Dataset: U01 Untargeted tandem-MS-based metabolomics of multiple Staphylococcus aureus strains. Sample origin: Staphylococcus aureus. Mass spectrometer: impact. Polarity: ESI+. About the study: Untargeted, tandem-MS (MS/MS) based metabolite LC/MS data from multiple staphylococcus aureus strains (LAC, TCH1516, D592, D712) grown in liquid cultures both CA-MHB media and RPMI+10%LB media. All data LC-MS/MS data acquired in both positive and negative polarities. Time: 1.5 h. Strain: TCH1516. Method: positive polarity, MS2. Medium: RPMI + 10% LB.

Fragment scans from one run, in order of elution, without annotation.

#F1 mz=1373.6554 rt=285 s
212.101 [69]; 229.153 [236]; 332.167 [44]; 440.250 [542]; 441.252 [108]; 442.253 [45]; 490.231 [47]; 534.211 [105]; 535.219 [76]; 553.333 [69]; 619.309 [44]; 647.310 [94]; 648.313 [61]; 804.319 [46]; 821.330 [103]; 822.321 [104]; 898.391 [50]; 906.422 [67]; 916.407 [123]; 917.405 [81]; 934.415 [646]; 935.421 [439]; 936.425 [65]; 1087.542 [45]; 1145.494 [81]; 1146.513 [69]; 1356.637 [58]; 1373.660 [1000]

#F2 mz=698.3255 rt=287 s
167.083 [141]; 171.115 [160]; 183.151 [128]; 184.107 [180]; 212.102 [431]; 215.137 [215]; 217.081 [541]; 217.129 [177]; 229.152 [1000]; 241.075 [118]; 244.122 [110]; 244.165 [143]; 288.129 [129]; 291.108 [110]; 309.148 [143]; 326.206 [147]; 337.224 [110]; 340.185 [156]; 383.168 [150]; 440.248 [123]; 554.767 [108]; 585.304 [112]; 585.801 [138]; 591.264 [107]; 622.023 [112]; 640.208 [141]; 662.194 [351]; 679.327 [121]

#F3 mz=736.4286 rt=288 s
116.071 [110]; 200.135 [43]; 213.095 [74]; 213.123 [1000]; 214.126 [153]; 217.131 [99]; 229.149 [109]; 230.116 [59]; 243.141 [42]; 244.132 [67]; 245.130 [122]; 263.140 [84]; 326.205 [49]; 360.190 [118]; 361.189 [58]; 368.202 [45]; 391.233 [58]; 620.343 [89]; 638.352 [123]; 639.356 [43]

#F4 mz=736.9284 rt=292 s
116.072 [90]; 132.102 [42]; 195.118 [45]; 200.134 [43]; 203.097 [40]; 213.124 [1000]; 214.127 [135]; 217.132 [94]; 226.123 [51]; 228.135 [81]; 229.150 [59]; 230.114 [80]; 244.125 [74]; 245.132 [177]; 263.136 [41]; 312.195 [41]; 326.202 [74]; 344.180 [41]; 378.160 [47]; 453.232 [46]; 486.229 [40]; 495.301 [42]; 523.255 [44]; 543.522 [43]; 622.031 [78]; 638.355 [109]; 639.354 [50]

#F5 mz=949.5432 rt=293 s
116.071 [41]; 197.125 [70]; 213.124 [1000]; 214.125 [95]; 226.121 [117]; 227.118 [48]; 229.157 [52]; 244.134 [71]; 296.196 [50]; 298.184 [50]; 312.190 [44]; 340.171 [53]; 360.188 [48]; 395.260 [46]; 440.250 [80]; 453.251 [70]; 537.298 [47]; 638.354 [75]; 653.300 [53]; 653.360 [180]; 654.372 [91]; 707.417 [42]; 933.553 [84]

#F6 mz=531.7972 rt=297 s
86.096 [118]; 120.070 [101]; 127.084 [129]; 147.078 [116]; 167.117 [113]; 183.111 [313]; 187.108 [108]; 197.130 [116]; 211.142 [200]; 215.141 [1000]; 216.141 [107]; 229.154 [105]; 244.129 [314]; 280.197 [96]; 296.203 [114]; 308.194 [105]; 310.670 [109]; 312.193 [122]; 336.676 [98]; 355.202 [94]; 363.233 [95]; 391.236 [118]; 394.190 [138]; 409.243 [101]; 409.277 [105]; 410.273 [131]; 423.239 [117]; 509.306 [92]

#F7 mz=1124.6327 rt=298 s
342.183 [66]; 344.182 [76]; 455.268 [87]; 472.240 [89]; 583.326 [294]; 584.328 [105]; 653.403 [75]; 682.395 [41]; 781.460 [460]; 782.463 [209]; 783.465 [48]; 926.496 [872]; 927.499 [429]; 928.502 [118]; 1124.630 [1000]

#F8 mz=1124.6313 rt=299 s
342.181 [83]; 344.182 [102]; 454.228 [44]; 455.264 [117]; 472.239 [106]; 583.323 [403]; 584.326 [135]; 653.399 [83]; 654.403 [41]; 682.394 [53]; 781.459 [539]; 782.463 [236]; 783.466 [57]; 926.497 [1000]; 927.500 [490]; 928.504 [128]; 1124.630 [880]

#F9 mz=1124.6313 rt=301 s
342.181 [106]; 344.182 [99]; 454.229 [50]; 455.267 [123]; 472.241 [104]; 472.290 [47]; 583.325 [426]; 584.327 [139]; 585.328 [43]; 653.401 [95]; 682.393 [60]; 781.460 [524]; 782.464 [249]; 783.466 [49]; 827.431 [53]; 926.497 [1000]; 927.500 [530]; 928.507 [154]; 1124.629 [895]

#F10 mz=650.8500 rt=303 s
133.061 [46]; 136.079 [47]; 155.082 [155]; 173.127 [141]; 183.149 [143]; 201.125 [317]; 211.147 [41]; 213.088 [129]; 217.135 [101]; 229.149 [42]; 230.113 [1000]; 231.115 [128]; 233.126 [54]; 245.127 [69]; 252.135 [162]; 255.166 [41]; 261.125 [42]; 300.193 [204]; 301.198 [78]; 337.224 [221]; 338.224 [94]; 365.218 [219]; 399.205 [58]; 581.341 [80]; 594.325 [134]; 609.336 [88]

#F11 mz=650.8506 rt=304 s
133.062 [43]; 136.076 [99]; 155.081 [185]; 173.128 [279]; 183.149 [227]; 201.123 [542]; 202.122 [53]; 211.147 [48]; 213.088 [155]; 217.134 [89]; 218.136 [61]; 229.158 [43]; 230.114 [1000]; 231.118 [151]; 240.176 [59]; 245.128 [128]; 252.134 [154]; 300.192 [298]; 301.196 [54]; 332.165 [42]; 337.225 [346]; 365.219 [224]; 366.221 [69]; 399.204 [88]; 408.188 [42]; 594.321 [126]; 609.338 [130]; 610.346 [59]

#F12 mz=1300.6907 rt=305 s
300.186 [56]; 337.224 [177]; 365.216 [326]; 366.216 [44]; 399.196 [45]; 408.194 [49]; 440.256 [43]; 463.250 [49]; 513.284 [52]; 560.308 [69]; 577.293 [53]; 594.326 [1000]; 594.419 [49]; 594.470 [50]; 595.330 [272]; 609.340 [65]; 679.380 [52]; 707.342 [43]; 821.430 [43]; 838.441 [281]; 839.441 [121]; 840.435 [64]; 861.456 [52]; 1002.504 [60]; 1071.527 [70]; 1071.578 [103]; 1072.585 [102]; 1300.692 [891]

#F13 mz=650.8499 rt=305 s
116.073 [67]; 136.076 [80]; 155.082 [178]; 173.128 [262]; 183.149 [90]; 201.123 [246]; 202.126 [81]; 211.149 [85]; 213.086 [202]; 217.129 [158]; 230.114 [1000]; 230.159 [78]; 231.120 [115]; 244.124 [98]; 245.121 [84]; 252.132 [111]; 255.168 [66]; 263.138 [64]; 300.190 [209]; 301.196 [70]; 337.223 [288]; 365.219 [313]; 366.214 [60]; 399.198 [120]; 594.326 [110]; 595.327 [67]; 609.330 [120]; 622.019 [112]

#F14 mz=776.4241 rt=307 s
169.131 [64]; 197.129 [88]; 209.089 [82]; 230.112 [248]; 244.125 [45]; 245.112 [1000]; 246.121 [113]; 296.197 [172]; 298.190 [52]; 331.161 [96]; 342.179 [101]; 356.150 [47]; 395.262 [86]; 397.246 [85]; 427.265 [58]; 455.262 [94]; 472.287 [115]; 555.335 [68]; 583.323 [368]; 584.326 [150]; 608.338 [51]; 626.353 [48]; 697.419 [60]; 707.412 [98]; 708.403 [94]; 725.414 [174]; 726.417 [102]; 727.412 [51]

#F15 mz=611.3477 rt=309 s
120.079 [59]; 126.054 [51]; 169.133 [185]; 181.101 [66]; 195.113 [68]; 197.129 [350]; 198.132 [73]; 209.097 [69]; 212.104 [50]; 217.136 [135]; 245.113 [1000]; 246.116 [197]; 294.185 [48]; 296.198 [297]; 297.198 [71]; 342.185 [180]; 355.161 [71]; 358.212 [82]; 367.268 [74]; 393.248 [74]; 395.264 [122]; 396.270 [49]; 427.272 [74]; 455.266 [175]; 472.294 [78]; 492.318 [146]; 583.323 [211]; 584.326 [87]

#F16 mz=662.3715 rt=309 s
148.061 [71]; 171.116 [45]; 181.100 [45]; 197.130 [85]; 199.108 [87]; 209.093 [48]; 227.106 [63]; 230.115 [47]; 245.114 [1000]; 246.118 [163]; 296.196 [86]; 297.189 [72]; 298.178 [210]; 342.184 [150]; 345.710 [48]; 355.158 [53]; 395.263 [48]; 397.244 [258]; 398.248 [53]; 455.265 [157]; 468.325 [46]; 472.293 [116]; 496.315 [322]; 497.315 [53]; 555.325 [45]; 583.327 [224]; 584.329 [96]; 593.366 [73]

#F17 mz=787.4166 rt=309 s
169.131 [203]; 170.137 [126]; 197.125 [118]; 211.141 [126]; 215.136 [134]; 227.105 [214]; 230.115 [374]; 231.120 [97]; 243.133 [98]; 244.128 [116]; 245.112 [1000]; 246.118 [156]; 296.198 [195]; 297.197 [102]; 325.182 [102]; 331.165 [128]; 427.261 [120]; 429.226 [110]; 530.299 [102]; 583.322 [214]; 584.323 [190]; 608.357 [147]; 644.018 [314]; 682.394 [111]; 707.421 [117]; 725.420 [180]; 779.408 [128]; 784.878 [111]

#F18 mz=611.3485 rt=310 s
116.071 [55]; 120.081 [85]; 126.056 [53]; 148.059 [54]; 169.135 [150]; 170.138 [55]; 181.097 [121]; 195.112 [71]; 197.129 [428]; 198.132 [51]; 212.108 [59]; 217.135 [101]; 245.113 [1000]; 246.116 [163]; 261.158 [51]; 296.197 [313]; 342.181 [110]; 343.192 [74]; 344.191 [51]; 367.267 [99]; 395.267 [208]; 427.265 [141]; 455.260 [157]; 456.274 [57]; 472.291 [91]; 492.319 [81]; 583.327 [247]; 584.322 [85]

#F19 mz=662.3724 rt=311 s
148.060 [108]; 167.113 [112]; 197.130 [125]; 209.093 [75]; 229.157 [85]; 230.114 [117]; 242.152 [55]; 244.132 [61]; 245.113 [1000]; 246.120 [132]; 251.148 [56]; 263.138 [72]; 284.162 [73]; 297.193 [56]; 298.177 [185]; 300.191 [61]; 341.176 [58]; 342.181 [153]; 379.235 [70]; 397.248 [312]; 398.248 [87]; 455.263 [58]; 496.311 [247]; 497.319 [106]; 556.313 [59]; 583.322 [268]; 584.321 [97]; 622.038 [105]

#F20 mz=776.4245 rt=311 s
126.057 [93]; 147.078 [119]; 148.062 [119]; 213.086 [158]; 215.100 [95]; 215.139 [160]; 229.160 [149]; 230.115 [142]; 244.128 [193]; 245.116 [1000]; 246.114 [275]; 247.068 [120]; 296.187 [140]; 326.209 [115]; 337.226 [146]; 342.177 [125]; 346.218 [94]; 395.276 [175]; 426.226 [104]; 530.295 [133]; 583.324 [338]; 584.322 [243]; 622.526 [97]; 683.386 [104]; 704.355 [105]; 707.406 [369]; 725.421 [289]; 774.406 [116]

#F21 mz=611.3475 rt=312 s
98.084 [102]; 120.087 [122]; 125.072 [88]; 148.061 [129]; 167.082 [145]; 169.136 [175]; 171.149 [93]; 174.066 [112]; 192.017 [95]; 197.130 [195]; 198.125 [127]; 199.180 [116]; 201.125 [179]; 211.143 [111]; 212.105 [237]; 217.128 [184]; 245.114 [1000]; 246.119 [196]; 247.166 [112]; 296.196 [167]; 342.181 [175]; 355.162 [225]; 358.212 [120]; 394.234 [102]; 395.254 [157]; 455.271 [244]; 583.318 [157]; 584.323 [90]

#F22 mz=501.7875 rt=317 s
120.081 [85]; 127.083 [79]; 136.075 [512]; 155.082 [252]; 183.150 [177]; 185.164 [587]; 186.168 [128]; 211.148 [99]; 213.158 [318]; 217.132 [795]; 223.136 [89]; 229.153 [1000]; 230.157 [163]; 233.135 [105]; 245.127 [288]; 252.133 [103]; 260.190 [71]; 261.123 [309]; 286.182 [146]; 302.149 [159]; 312.192 [69]; 337.228 [73]; 360.182 [73]; 383.227 [273]; 383.711 [86]; 388.183 [71]; 399.198 [228]; 408.684 [78]

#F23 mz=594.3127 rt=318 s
120.081 [191]; 195.112 [141]; 199.145 [53]; 213.123 [50]; 213.158 [66]; 217.134 [114]; 229.154 [89]; 234.123 [65]; 245.113 [1000]; 246.116 [131]; 297.180 [85]; 298.183 [58]; 314.187 [53]; 342.180 [363]; 343.183 [108]; 355.157 [80]; 358.215 [109]; 403.656 [50]; 427.266 [213]; 441.251 [99]; 455.268 [422]; 456.279 [99]; 472.292 [87]; 554.343 [69]; 555.339 [68]; 556.326 [52]; 583.321 [343]; 584.328 [137]

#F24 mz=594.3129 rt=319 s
120.081 [140]; 148.063 [88]; 148.084 [91]; 157.085 [67]; 183.115 [83]; 186.096 [90]; 195.081 [86]; 195.113 [64]; 213.125 [65]; 216.132 [86]; 217.136 [167]; 229.160 [65]; 230.114 [140]; 234.130 [64]; 244.130 [214]; 245.114 [1000]; 246.116 [197]; 297.180 [142]; 315.198 [70]; 342.188 [180]; 352.302 [66]; 365.217 [64]; 427.265 [167]; 455.269 [215]; 456.267 [106]; 555.312 [88]; 583.326 [251]; 584.325 [132]

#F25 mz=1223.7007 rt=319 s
199.134 [106]; 298.210 [96]; 342.185 [269]; 344.175 [94]; 454.228 [98]; 455.213 [83]; 455.270 [209]; 472.246 [149]; 486.268 [91]; 554.340 [91]; 555.339 [119]; 583.324 [445]; 584.322 [234]; 639.415 [126]; 682.389 [191]; 752.471 [210]; 827.434 [168]; 828.436 [102]; 880.532 [473]; 881.528 [266]; 908.496 [116]; 926.503 [925]; 927.503 [552]; 928.525 [148]; 1025.550 [93]; 1026.602 [102]; 1221.690 [153]; 1223.702 [1000]

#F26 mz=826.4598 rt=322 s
169.135 [84]; 197.129 [173]; 199.107 [119]; 227.102 [303]; 229.116 [164]; 230.112 [187]; 245.126 [84]; 296.197 [125]; 298.179 [91]; 331.159 [135]; 332.164 [74]; 342.186 [98]; 344.182 [1000]; 345.185 [147]; 395.265 [83]; 397.241 [93]; 455.266 [88]; 472.296 [136]; 496.319 [80]; 527.283 [85]; 555.334 [77]; 583.325 [437]; 584.332 [126]; 626.349 [131]; 707.413 [242]; 708.395 [82]; 725.422 [355]; 726.417 [133]

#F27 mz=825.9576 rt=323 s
197.128 [209]; 199.109 [277]; 227.104 [453]; 229.119 [169]; 230.113 [211]; 245.125 [90]; 247.129 [162]; 296.196 [250]; 298.174 [101]; 331.159 [258]; 342.183 [170]; 344.182 [1000]; 345.181 [157]; 397.243 [136]; 412.219 [77]; 455.265 [196]; 472.289 [110]; 496.318 [108]; 527.277 [120]; 583.324 [692]; 584.328 [161]; 608.342 [108]; 626.347 [136]; 627.348 [83]; 707.407 [174]; 708.409 [148]; 725.416 [386]; 726.417 [185]

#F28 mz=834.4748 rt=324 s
169.134 [148]; 197.129 [139]; 202.116 [106]; 211.137 [120]; 229.116 [123]; 229.143 [103]; 230.116 [570]; 296.197 [355]; 303.177 [114]; 326.203 [130]; 331.159 [168]; 344.181 [1000]; 345.187 [116]; 358.221 [103]; 395.270 [180]; 397.243 [125]; 472.242 [162]; 583.326 [315]; 624.386 [122]; 626.349 [155]; 707.398 [123]; 708.391 [150]; 709.413 [172]; 725.373 [184]; 725.419 [475]; 726.418 [160]; 821.411 [150]; 831.936 [107]

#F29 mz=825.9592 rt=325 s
169.133 [123]; 197.129 [256]; 199.107 [364]; 217.129 [127]; 227.102 [312]; 229.152 [117]; 230.114 [550]; 244.134 [126]; 296.197 [490]; 297.199 [152]; 331.160 [337]; 342.181 [238]; 344.180 [1000]; 345.182 [207]; 395.262 [145]; 427.270 [176]; 430.228 [254]; 455.263 [276]; 472.287 [147]; 555.337 [141]; 583.323 [466]; 584.334 [146]; 626.356 [129]; 707.405 [373]; 708.410 [126]; 715.365 [111]; 725.425 [297]; 726.416 [199]

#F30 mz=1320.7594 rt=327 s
186.078 [32]; 197.128 [39]; 296.200 [181]; 297.206 [53]; 342.172 [47]; 367.274 [49]; 395.271 [52]; 455.276 [51]; 492.320 [112]; 555.327 [49]; 583.321 [216]; 737.440 [47]; 849.544 [72]; 850.513 [58]; 851.513 [33]; 885.357 [34]; 926.411 [68]; 926.497 [555]; 927.504 [386]; 928.498 [44]; 929.503 [36]; 977.590 [203]; 978.579 [95]; 1025.567 [33]; 1026.594 [52]; 1205.707 [35]; 1261.180 [38]; 1320.761 [1000]

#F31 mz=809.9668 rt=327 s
155.011 [41]; 166.085 [41]; 195.110 [42]; 200.136 [101]; 215.142 [71]; 228.132 [42]; 244.126 [64]; 263.139 [380]; 264.147 [77]; 308.198 [42]; 326.196 [61]; 360.191 [1000]; 360.283 [49]; 361.189 [170]; 409.212 [47]; 415.212 [46]; 534.999 [42]; 537.295 [60]; 554.772 [45]; 580.831 [42]; 603.301 [41]; 638.347 [173]; 639.388 [42]; 644.007 [68]; 652.340 [42]; 675.333 [49]; 764.435 [43]; 807.405 [44]

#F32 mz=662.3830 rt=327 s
169.130 [152]; 195.112 [157]; 197.128 [473]; 199.105 [428]; 199.139 [141]; 209.096 [193]; 217.134 [126]; 227.101 [545]; 229.121 [346]; 242.146 [179]; 245.130 [285]; 247.128 [208]; 247.165 [136]; 295.185 [164]; 296.197 [1000]; 297.201 [190]; 342.180 [332]; 344.185 [900]; 345.189 [229]; 395.266 [365]; 427.268 [134]; 455.271 [469]; 486.277 [142]; 492.314 [152]; 555.328 [223]; 583.331 [387]; 584.328 [178]; 622.031 [173]

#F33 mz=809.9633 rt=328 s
134.999 [49]; 138.156 [48]; 187.056 [63]; 195.119 [78]; 199.075 [51]; 200.141 [106]; 244.126 [77]; 262.160 [51]; 263.141 [385]; 286.978 [55]; 294.171 [47]; 325.224 [45]; 344.178 [108]; 360.190 [1000]; 361.189 [145]; 399.236 [47]; 409.251 [90]; 519.283 [59]; 540.275 [56]; 541.307 [58]; 583.322 [45]; 584.328 [50]; 620.352 [60]; 638.349 [149]; 692.693 [58]; 697.972 [50]; 728.365 [53]; 783.384 [49]

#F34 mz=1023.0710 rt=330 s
241.191 [45]; 244.132 [51]; 263.138 [168]; 264.147 [60]; 296.166 [59]; 340.163 [98]; 360.197 [1000]; 361.189 [190]; 362.201 [75]; 395.280 [60]; 408.223 [55]; 453.250 [179]; 454.250 [61]; 459.268 [59]; 540.276 [43]; 636.363 [115]; 638.346 [66]; 653.357 [196]; 654.384 [54]; 694.346 [45]; 719.289 [58]; 739.836 [47]; 774.774 [50]; 812.976 [43]; 834.467 [56]; 933.524 [46]; 939.331 [44]; 960.574 [62]

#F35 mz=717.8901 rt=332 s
102.054 [75]; 120.079 [167]; 148.063 [93]; 169.136 [127]; 197.129 [193]; 218.135 [103]; 245.116 [1000]; 246.116 [178]; 247.116 [97]; 310.138 [177]; 342.182 [272]; 381.214 [215]; 382.223 [145]; 383.232 [68]; 409.206 [489]; 410.212 [81]; 427.276 [139]; 455.264 [129]; 456.268 [77]; 480.286 [180]; 481.283 [90]; 508.280 [621]; 509.273 [112]; 555.329 [129]; 583.323 [713]; 584.326 [377]; 608.363 [69]; 682.395 [111]

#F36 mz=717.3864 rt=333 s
120.083 [58]; 169.133 [335]; 195.116 [56]; 197.126 [98]; 217.132 [93]; 245.113 [1000]; 246.118 [141]; 268.200 [61]; 292.130 [66]; 296.198 [89]; 310.139 [242]; 311.137 [61]; 342.182 [162]; 381.210 [344]; 409.210 [538]; 410.213 [176]; 427.268 [96]; 455.264 [123]; 456.264 [78]; 472.292 [77]; 480.282 [190]; 486.279 [72]; 508.278 [325]; 509.286 [70]; 555.329 [109]; 583.326 [430]; 584.328 [271]; 607.342 [94]

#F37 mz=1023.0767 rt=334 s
127.052 [49]; 169.135 [42]; 196.122 [55]; 230.112 [59]; 263.138 [168]; 264.144 [72]; 315.194 [42]; 340.169 [74]; 344.181 [67]; 356.180 [42]; 360.138 [43]; 360.192 [1000]; 361.199 [205]; 362.201 [61]; 402.175 [42]; 403.219 [45]; 453.251 [81]; 459.263 [79]; 522.300 [55]; 540.282 [49]; 578.303 [43]; 625.370 [57]; 653.371 [165]; 791.469 [47]; 905.547 [41]; 934.535 [43]; 976.451 [47]; 1005.059 [45]

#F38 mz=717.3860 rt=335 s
169.131 [210]; 245.113 [1000]; 246.122 [88]; 252.128 [102]; 296.200 [96]; 310.141 [253]; 326.205 [141]; 342.182 [222]; 343.183 [121]; 356.167 [91]; 381.212 [423]; 395.265 [119]; 409.209 [823]; 410.210 [115]; 411.215 [90]; 427.268 [93]; 455.265 [284]; 472.290 [138]; 480.281 [140]; 486.272 [138]; 508.285 [290]; 509.278 [111]; 510.281 [106]; 555.328 [159]; 583.330 [553]; 584.325 [197]; 608.341 [90]; 682.394 [89]

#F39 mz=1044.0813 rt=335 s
200.144 [52]; 209.094 [64]; 245.113 [1000]; 246.119 [68]; 308.200 [59]; 342.179 [82]; 455.262 [75]; 486.268 [42]; 555.331 [59]; 583.325 [320]; 584.326 [109]; 638.350 [70]; 682.400 [41]; 764.434 [57]; 827.430 [430]; 828.435 [166]; 829.422 [60]; 865.485 [49]; 866.484 [40]; 926.494 [44]; 1032.619 [87]; 1033.616 [67]

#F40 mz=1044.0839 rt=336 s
245.113 [1000]; 246.119 [139]; 342.182 [93]; 355.165 [93]; 356.147 [41]; 373.173 [92]; 455.265 [100]; 472.294 [43]; 583.324 [292]; 584.322 [59]; 827.431 [313]; 828.429 [157]; 829.438 [48]; 865.476 [60]; 926.499 [51]; 1032.605 [64]

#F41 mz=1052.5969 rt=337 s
183.114 [48]; 200.140 [87]; 228.137 [90]; 242.154 [53]; 245.070 [61]; 245.113 [1000]; 246.116 [100]; 247.119 [48]; 325.186 [71]; 342.182 [99]; 373.169 [98]; 455.261 [83]; 472.292 [69]; 555.355 [49]; 583.325 [265]; 584.323 [191]; 638.351 [131]; 770.432 [52]; 819.475 [46]; 819.959 [56]; 827.424 [407]; 828.436 [174]; 865.480 [69]; 933.507 [84]; 941.005 [279]; 941.508 [237]; 942.011 [166]; 1032.613 [66]

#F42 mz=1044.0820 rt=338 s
242.146 [43]; 245.113 [1000]; 246.115 [88]; 342.179 [58]; 356.152 [51]; 427.269 [44]; 455.263 [110]; 472.295 [56]; 486.271 [46]; 583.322 [307]; 584.323 [107]; 638.345 [40]; 682.393 [57]; 827.427 [396]; 828.428 [205]; 829.426 [46]; 865.471 [52]; 933.529 [44]; 934.546 [44]; 1032.603 [110]; 1033.620 [55]

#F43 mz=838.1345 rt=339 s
169.133 [66]; 226.119 [105]; 245.113 [1000]; 246.116 [167]; 296.199 [64]; 340.159 [162]; 341.161 [68]; 342.183 [175]; 391.236 [64]; 409.242 [93]; 425.247 [93]; 427.266 [101]; 453.246 [177]; 455.261 [80]; 472.296 [71]; 486.265 [79]; 537.313 [80]; 540.271 [63]; 583.325 [342]; 584.329 [141]; 620.340 [62]; 635.350 [114]; 638.349 [153]; 653.364 [189]; 654.363 [103]; 821.416 [154]; 827.421 [230]; 828.421 [107]

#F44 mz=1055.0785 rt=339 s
110.095 [60]; 148.059 [56]; 197.128 [61]; 245.112 [1000]; 246.115 [122]; 325.182 [74]; 422.679 [58]; 455.270 [93]; 576.315 [58]; 583.318 [227]; 584.334 [168]; 585.323 [70]; 764.434 [141]; 811.397 [75]; 818.970 [58]; 827.427 [343]; 828.427 [200]; 850.407 [73]; 865.479 [82]; 933.011 [101]; 937.288 [66]; 940.996 [183]; 941.504 [351]; 942.010 [202]; 942.357 [59]; 942.519 [73]; 1032.591 [76]; 1055.085 [156]

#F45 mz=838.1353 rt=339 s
197.127 [57]; 209.092 [63]; 226.120 [64]; 245.114 [1000]; 246.115 [56]; 296.197 [62]; 340.162 [137]; 342.182 [168]; 425.251 [59]; 427.276 [49]; 453.244 [214]; 454.248 [58]; 455.262 [138]; 456.265 [59]; 472.292 [57]; 537.311 [80]; 545.798 [48]; 583.327 [348]; 584.329 [139]; 635.344 [58]; 638.350 [167]; 653.358 [176]; 654.360 [74]; 682.393 [53]; 821.418 [108]; 822.420 [56]; 827.425 [148]; 828.427 [50]

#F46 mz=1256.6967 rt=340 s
148.059 [64]; 226.117 [89]; 245.115 [660]; 340.167 [102]; 342.182 [83]; 355.155 [123]; 373.171 [112]; 427.267 [68]; 453.241 [118]; 455.259 [88]; 540.275 [158]; 555.329 [66]; 583.323 [604]; 584.319 [267]; 635.350 [145]; 636.351 [63]; 638.353 [94]; 653.362 [554]; 654.374 [78]; 682.385 [76]; 827.428 [1000]; 828.434 [464]; 829.434 [150]; 926.496 [112]; 927.502 [81]; 1032.603 [195]; 1033.601 [92]; 1222.685 [63]

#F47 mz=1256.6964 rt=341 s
148.061 [85]; 245.113 [728]; 246.116 [204]; 355.159 [138]; 373.173 [104]; 453.247 [86]; 455.270 [126]; 486.246 [59]; 555.333 [72]; 583.322 [652]; 584.330 [185]; 585.334 [57]; 635.348 [148]; 636.347 [59]; 638.348 [79]; 653.366 [494]; 654.360 [158]; 682.393 [87]; 827.432 [1000]; 828.428 [457]; 829.441 [175]; 830.444 [59]; 926.507 [103]; 927.505 [59]; 933.534 [79]; 960.553 [93]; 1032.610 [136]; 1033.594 [114]

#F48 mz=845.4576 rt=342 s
173.129 [166]; 197.129 [126]; 209.091 [92]; 226.119 [184]; 227.121 [98]; 245.112 [1000]; 246.115 [209]; 296.199 [166]; 323.137 [107]; 340.161 [211]; 342.184 [257]; 425.255 [126]; 453.248 [250]; 455.265 [188]; 472.290 [190]; 522.270 [103]; 537.316 [93]; 555.334 [124]; 583.328 [496]; 584.330 [170]; 585.318 [105]; 638.348 [190]; 653.360 [201]; 827.434 [195]; 828.428 [100]; 835.489 [95]; 843.398 [437]; 843.478 [110]

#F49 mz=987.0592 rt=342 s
199.117 [63]; 227.104 [101]; 229.155 [56]; 230.116 [76]; 245.113 [1000]; 246.117 [78]; 314.189 [73]; 397.835 [58]; 428.233 [69]; 486.273 [60]; 539.332 [62]; 555.338 [66]; 566.325 [59]; 583.327 [330]; 584.332 [169]; 592.269 [71]; 638.358 [74]; 673.594 [62]; 751.448 [70]; 827.418 [246]; 828.435 [120]; 829.446 [82]; 866.012 [72]; 885.834 [56]; 926.485 [78]; 934.798 [62]; 984.490 [196]; 985.473 [135]

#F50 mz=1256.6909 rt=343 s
209.089 [65]; 226.119 [99]; 245.114 [985]; 246.115 [87]; 340.160 [83]; 342.182 [63]; 355.160 [168]; 373.170 [219]; 453.251 [142]; 454.240 [61]; 455.257 [169]; 486.267 [76]; 555.326 [62]; 583.324 [650]; 584.332 [107]; 635.354 [104]; 636.339 [73]; 638.352 [87]; 653.358 [446]; 654.365 [105]; 683.400 [63]; 810.400 [71]; 827.433 [1000]; 828.436 [542]; 829.435 [145]; 926.481 [89]; 1032.611 [155]; 1033.615 [66]

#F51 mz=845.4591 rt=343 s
143.055 [107]; 155.083 [94]; 197.131 [103]; 215.139 [93]; 226.122 [216]; 245.111 [1000]; 246.116 [215]; 296.193 [176]; 340.162 [213]; 341.168 [93]; 342.181 [169]; 427.278 [125]; 453.241 [135]; 455.265 [172]; 545.808 [109]; 583.330 [284]; 584.335 [203]; 620.349 [167]; 635.347 [91]; 636.320 [103]; 653.325 [90]; 653.361 [168]; 654.351 [105]; 744.418 [118]; 758.443 [121]; 827.446 [149]; 828.417 [173]; 843.391 [490]
